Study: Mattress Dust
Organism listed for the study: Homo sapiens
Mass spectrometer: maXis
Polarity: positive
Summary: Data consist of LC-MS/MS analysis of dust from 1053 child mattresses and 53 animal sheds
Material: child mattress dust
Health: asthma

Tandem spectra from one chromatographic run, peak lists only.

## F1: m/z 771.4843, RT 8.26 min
177.1077, 0.03; 771.4835, 1.00.

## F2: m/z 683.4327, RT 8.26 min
605.4224, 0.03; 683.4318, 1.00.

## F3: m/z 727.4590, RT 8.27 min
641.3571, 0.01; 727.4593, 1.00.

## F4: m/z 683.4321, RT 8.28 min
597.3237, 0.03; 683.4321, 1.00.

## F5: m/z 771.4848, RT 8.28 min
771.4863, 1.00.

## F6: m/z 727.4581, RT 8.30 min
724.4809, 0.04; 727.4584, 1.00.

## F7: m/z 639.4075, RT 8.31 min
639.4070, 1.00.

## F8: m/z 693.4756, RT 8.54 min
305.2492, 0.03; 693.4756, 1.00.

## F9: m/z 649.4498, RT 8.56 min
133.0857, 0.02; 145.1202, 0.01; 649.4493, 1.00.

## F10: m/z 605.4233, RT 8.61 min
165.0926, 0.05; 605.4224, 1.00.

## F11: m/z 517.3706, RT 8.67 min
395.1236, 0.02; 517.3711, 1.00.

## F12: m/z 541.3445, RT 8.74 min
133.0839, 0.04; 144.0781, 0.03; 166.0892, 0.05; 177.1126, 0.04; 188.0989, 0.03; 289.1638, 0.04; 538.3412, 0.04; 538.8329, 0.04; 541.3444, 1.00.

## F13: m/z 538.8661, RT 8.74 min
133.0840, 1.00; 144.0728, 0.41; 166.0896, 0.77; 177.1120, 0.48; 221.1355, 0.34; 333.1874, 0.64; 377.2158, 0.27.

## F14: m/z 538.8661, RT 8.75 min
133.0849, 0.57; 144.0743, 1.00; 177.1113, 0.35; 289.1641, 0.26; 334.1950, 0.59; 375.2021, 0.32; 377.2100, 0.25.

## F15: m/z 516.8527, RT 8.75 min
133.0864, 1.00; 144.0770, 0.46; 177.1124, 0.85; 221.1384, 0.69; 289.1614, 0.57; 311.2951, 0.55; 333.1898, 0.71; 377.2179, 0.62; 430.3876, 0.42.

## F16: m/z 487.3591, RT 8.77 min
177.1104, 0.03; 311.2925, 0.12; 312.2996, 0.03; 430.3888, 0.07; 431.3816, 0.03; 487.3597, 1.00.

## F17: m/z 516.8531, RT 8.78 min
102.0631, 0.63; 133.0869, 0.81; 144.0731, 0.94; 166.0896, 0.49; 177.1100, 1.00; 221.1373, 0.65; 289.1573, 0.69; 311.2956, 0.50; 333.1888, 0.72; 377.2167, 0.72; 378.2167, 0.51; 421.2346, 0.46; 430.3887, 0.51.

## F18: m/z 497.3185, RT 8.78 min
133.0868, 0.10; 144.0744, 0.04; 166.0893, 0.04; 177.1116, 0.03; 289.1611, 0.04; 333.1877, 0.05; 399.2583, 0.04; 419.2241, 0.06; 463.2521, 0.04; 481.2652, 0.03; 494.3139, 0.06; 494.8091, 0.04; 495.3102, 0.04; 497.3176, 1.00.

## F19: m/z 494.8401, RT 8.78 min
133.0837, 0.91; 144.0773, 0.93; 177.1115, 0.42; 188.1010, 0.42; 289.1593, 0.86; 333.1850, 1.00; 419.2241, 0.59; 481.2602, 0.40.

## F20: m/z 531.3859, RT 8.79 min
311.2937, 0.05; 531.3862, 1.00.

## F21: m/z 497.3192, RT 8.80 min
133.0848, 0.05; 144.0759, 0.08; 166.0845, 0.04; 177.1103, 0.09; 333.1848, 0.07; 377.2171, 0.04; 413.2849, 0.04; 427.2063, 0.05; 428.2080, 0.03; 463.2471, 0.04; 481.2663, 0.04; 497.3163, 1.00.

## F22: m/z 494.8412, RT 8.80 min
133.0835, 1.00; 144.0760, 0.26; 177.1105, 0.67; 178.1147, 0.28; 188.1013, 0.30; 221.1369, 0.28; 289.1615, 0.34; 333.1898, 0.43; 377.2093, 0.30; 427.2070, 0.32.

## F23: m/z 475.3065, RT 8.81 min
133.0846, 0.09; 144.0782, 0.04; 166.0872, 0.04; 177.1100, 0.06; 282.2809, 0.08; 311.2948, 0.04; 333.1889, 0.05; 375.2157, 0.05; 419.2247, 0.03; 437.2346, 0.04; 472.8062, 0.07; 473.3434, 0.21; 475.3049, 1.00.

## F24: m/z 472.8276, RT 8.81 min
133.0848, 1.00; 144.0754, 0.36; 166.0896, 0.49; 177.1113, 0.92; 178.1148, 0.58; 221.1364, 0.31; 233.0656, 0.54; 289.1667, 0.40; 290.1634, 0.31; 333.1890, 0.56; 377.2121, 0.67; 419.2217, 0.35; 463.2537, 0.30.

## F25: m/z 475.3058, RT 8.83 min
133.0854, 0.12; 144.0790, 0.08; 166.0884, 0.08; 177.1108, 0.12; 221.1339, 0.05; 282.2769, 0.11; 283.2761, 0.07; 333.1864, 0.07; 375.2181, 0.07; 377.2053, 0.07; 437.2292, 0.05; 472.2903, 0.06; 473.3410, 0.21; 475.3069, 1.00.

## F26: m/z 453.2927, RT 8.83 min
177.1096, 0.12; 333.1890, 0.07; 375.1973, 0.07; 377.2131, 0.06; 450.2922, 0.06; 450.7863, 0.06; 451.2852, 0.06; 453.2912, 1.00.

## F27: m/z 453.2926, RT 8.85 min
133.0853, 0.10; 221.1353, 0.07; 289.1631, 0.07; 333.1850, 0.07; 450.7884, 0.08; 453.2915, 1.00.

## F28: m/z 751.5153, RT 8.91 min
751.5164, 1.00.

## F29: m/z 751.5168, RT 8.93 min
751.5172, 1.00.

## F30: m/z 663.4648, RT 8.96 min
663.4658, 1.00.

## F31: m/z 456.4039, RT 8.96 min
275.1111, 0.04; 337.3097, 1.00; 338.3123, 0.29; 339.3102, 0.12; 456.4017, 0.19.

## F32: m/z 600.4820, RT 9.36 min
215.1255, 0.79; 216.1313, 0.11; 311.2938, 1.00; 312.2968, 0.23; 313.2969, 0.07; 600.4810, 0.38.

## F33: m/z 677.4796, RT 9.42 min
133.0863, 0.01; 677.4808, 1.00.

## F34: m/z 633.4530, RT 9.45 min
632.3984, 0.02; 633.0529, 0.01; 633.4556, 1.00.

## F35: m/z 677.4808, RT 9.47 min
133.0839, 0.04; 677.4794, 1.00.

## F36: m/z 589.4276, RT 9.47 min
411.3618, 0.02; 589.4283, 1.00.

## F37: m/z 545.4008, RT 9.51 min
311.2951, 0.03; 545.4008, 1.00.

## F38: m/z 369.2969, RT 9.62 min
106.0868, 0.11; 275.0783, 0.04; 311.2942, 0.12; 369.2972, 1.00.

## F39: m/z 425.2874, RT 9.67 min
425.2879, 1.00.

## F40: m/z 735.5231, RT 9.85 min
735.5203, 1.00.

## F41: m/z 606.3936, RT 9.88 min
133.0833, 0.05; 603.4435, 1.00; 604.4468, 0.75; 606.3962, 0.25.

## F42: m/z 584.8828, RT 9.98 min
144.0766, 0.08; 177.1102, 0.14; 199.1311, 0.10; 283.2630, 0.12; 284.2647, 0.11; 311.2912, 0.17; 312.2988, 0.08; 422.2615, 0.07; 584.8803, 1.00.

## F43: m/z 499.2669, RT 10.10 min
142.9383, 0.23; 419.3066, 0.04; 496.3225, 0.05; 496.8339, 0.06; 497.3369, 0.05; 499.2663, 1.00.

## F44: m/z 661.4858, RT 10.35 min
661.4849, 1.00.

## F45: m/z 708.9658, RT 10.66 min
144.0732, 0.15; 166.0867, 0.08; 177.1102, 0.15; 232.1320, 0.12; 421.2478, 0.07; 708.9651, 1.00.

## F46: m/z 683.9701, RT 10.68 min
117.0914, 0.27; 133.0838, 0.56; 144.0747, 1.00; 166.0913, 0.45; 177.1095, 0.78; 188.1024, 0.25; 232.1277, 0.38; 336.2518, 0.25; 378.2304, 0.27.

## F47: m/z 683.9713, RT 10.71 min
133.0860, 1.00; 144.0735, 0.80; 166.0864, 0.29; 177.1126, 0.78; 188.1004, 0.31; 221.1400, 0.32; 333.1836, 0.38; 377.2136, 0.42.

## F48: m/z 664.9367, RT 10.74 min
133.0853, 0.10; 144.0750, 0.06; 177.1140, 0.09; 188.1002, 0.06; 283.2593, 0.06; 457.3102, 0.05; 664.9371, 1.00.

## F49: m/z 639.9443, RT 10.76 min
124.0805, 0.26; 133.0857, 0.82; 144.0741, 0.84; 166.0880, 0.62; 177.1107, 1.00; 188.1043, 0.50; 210.1176, 0.39; 221.1368, 0.43; 289.1571, 0.28; 333.1907, 0.40; 375.1938, 0.23; 377.2199, 0.26; 543.3807, 0.27; 613.3387, 0.30.

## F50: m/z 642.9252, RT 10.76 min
133.0852, 0.06; 144.0758, 0.04; 166.0876, 0.13; 177.1103, 0.10; 287.1457, 0.04; 377.2180, 0.06; 513.3834, 0.06; 642.9244, 1.00.

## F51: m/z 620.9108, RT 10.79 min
133.0860, 0.03; 144.0733, 0.08; 166.0890, 0.03; 177.1105, 0.05; 188.1007, 0.03; 210.1153, 0.03; 221.1393, 0.04; 333.1899, 0.04; 377.2169, 0.04; 613.3422, 0.05; 620.9104, 1.00.

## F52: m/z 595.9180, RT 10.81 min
102.0675, 0.31; 133.0850, 0.76; 144.0759, 0.53; 166.0906, 1.00; 177.1104, 0.70; 188.0989, 0.34; 221.1359, 0.34; 289.1584, 0.30; 377.2168, 0.37; 421.2419, 0.39.

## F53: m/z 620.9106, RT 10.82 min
144.0765, 0.10; 620.9099, 1.00.

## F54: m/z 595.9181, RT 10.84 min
133.0860, 1.00; 144.0762, 0.38; 166.0899, 0.95; 177.1087, 0.84; 188.0993, 0.82; 221.1338, 0.33; 375.1900, 0.36; 377.2066, 0.37; 421.2447, 0.55; 543.3978, 0.34.

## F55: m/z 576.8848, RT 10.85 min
133.0872, 0.07; 144.0768, 0.09; 166.0923, 0.08; 177.1090, 0.13; 421.2365, 0.08; 525.2761, 0.10; 576.8854, 1.00.

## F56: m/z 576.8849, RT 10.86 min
133.0864, 0.12; 144.0752, 0.13; 166.0885, 0.15; 177.1110, 0.10; 576.8840, 1.00.

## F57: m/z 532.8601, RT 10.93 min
133.0867, 0.14; 144.0750, 0.24; 177.1128, 0.18; 375.2073, 0.10; 421.2462, 0.14; 532.8581, 1.00.

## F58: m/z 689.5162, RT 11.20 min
689.5135, 1.00.

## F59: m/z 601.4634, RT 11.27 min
601.4642, 1.00.
